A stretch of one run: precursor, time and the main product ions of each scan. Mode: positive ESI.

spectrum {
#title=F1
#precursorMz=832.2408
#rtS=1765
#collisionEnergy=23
ProductMz	RelativeIntensity [%]
94.9641	8
106.9328	9
221.0847	17
239.0952	25
261.9214	8
281.0521	11
288.8477	9
299.0626	32
355.0703	100
415.0377	25
429.0888	13
502.5226	11
}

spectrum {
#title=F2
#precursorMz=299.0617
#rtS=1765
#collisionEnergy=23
ProductMz	RelativeIntensity [%]
51.9319	83
69.9665	89
70.0575	100
106.9747	82
156.0135	100
}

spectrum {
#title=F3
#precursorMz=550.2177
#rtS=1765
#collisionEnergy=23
ProductMz	RelativeIntensity [%]
64.0974	97
96.9993	79
271.1819	90
284.3410	81
297.9774	87
346.6665	95
386.2170	83
431.1141	94
468.5543	93
468.7952	100
}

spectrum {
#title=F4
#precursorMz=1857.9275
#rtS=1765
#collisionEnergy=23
ProductMz	RelativeIntensity [%]
159.5713	74
175.6753	85
239.3774	84
245.3869	100
278.5767	87
326.3493	79
337.7885	100
352.5804	78
433.4151	75
445.9078	85
473.5906	88
574.4135	96
620.0246	77
731.4698	80
764.1660	83
1195.5203	83
1257.8107	85
1257.9977	78
1274.7511	94
1426.0942	86
1789.2549	89
}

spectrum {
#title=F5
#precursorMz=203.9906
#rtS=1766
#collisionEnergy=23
ProductMz	RelativeIntensity [%]
48.8973	10
86.0082	10
88.9783	20
161.0871	12
203.9908	100
}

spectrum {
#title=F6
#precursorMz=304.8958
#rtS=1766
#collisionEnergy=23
ProductMz	RelativeIntensity [%]
64.8862	100
192.0829	82
201.9561	74
208.0631	71
}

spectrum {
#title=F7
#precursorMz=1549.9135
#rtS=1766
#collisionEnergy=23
ProductMz	RelativeIntensity [%]
234.2673	84
235.6245	86
362.5702	86
415.9351	77
524.1638	79
841.1094	81
1228.9395	100
}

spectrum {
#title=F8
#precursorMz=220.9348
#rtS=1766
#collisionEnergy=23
ProductMz	RelativeIntensity [%]
56.3297	22
61.4659	19
70.6090	18
74.5969	23
81.1208	20
90.9767	100
91.7275	20
118.1653	20
122.3683	19
153.2301	20
}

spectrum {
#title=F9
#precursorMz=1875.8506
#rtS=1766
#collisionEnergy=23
ProductMz	RelativeIntensity [%]
157.6273	100
172.1642	92
187.7861	81
215.5435	82
219.4889	89
245.8760	81
351.0809	87
556.8664	89
758.6918	89
1590.9598	98
}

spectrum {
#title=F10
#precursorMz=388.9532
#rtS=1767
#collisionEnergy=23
ProductMz	RelativeIntensity [%]
55.9486	78
104.9740	70
135.9040	86
140.0820	75
184.0788	86
379.0569	100
}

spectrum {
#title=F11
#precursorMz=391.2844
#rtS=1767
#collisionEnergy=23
ProductMz	RelativeIntensity [%]
79.0544	89
83.9083	80
89.9322	95
91.0077	85
103.8912	86
116.9899	100
143.1237	87
224.1454	96
261.0856	97
317.9677	84
}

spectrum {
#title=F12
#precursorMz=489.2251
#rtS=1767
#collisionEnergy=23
ProductMz	RelativeIntensity [%]
109.8949	8
126.0012	7
228.9388	7
356.3939	8
403.2368	7
489.2249	100
}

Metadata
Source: Homo sapiens
Acquired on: Thermo Orbitrap Exploris 240
This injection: treatment: mock infection; material: cultured fibroblast cells; strain: HFF-hTERT fibroblasts; time: 24 hours post infection; chromatography: Reversed phase; Phenomenex Kinetex C18 (100 x 2.1mm,2.6um); infection status: Uninfected
Study: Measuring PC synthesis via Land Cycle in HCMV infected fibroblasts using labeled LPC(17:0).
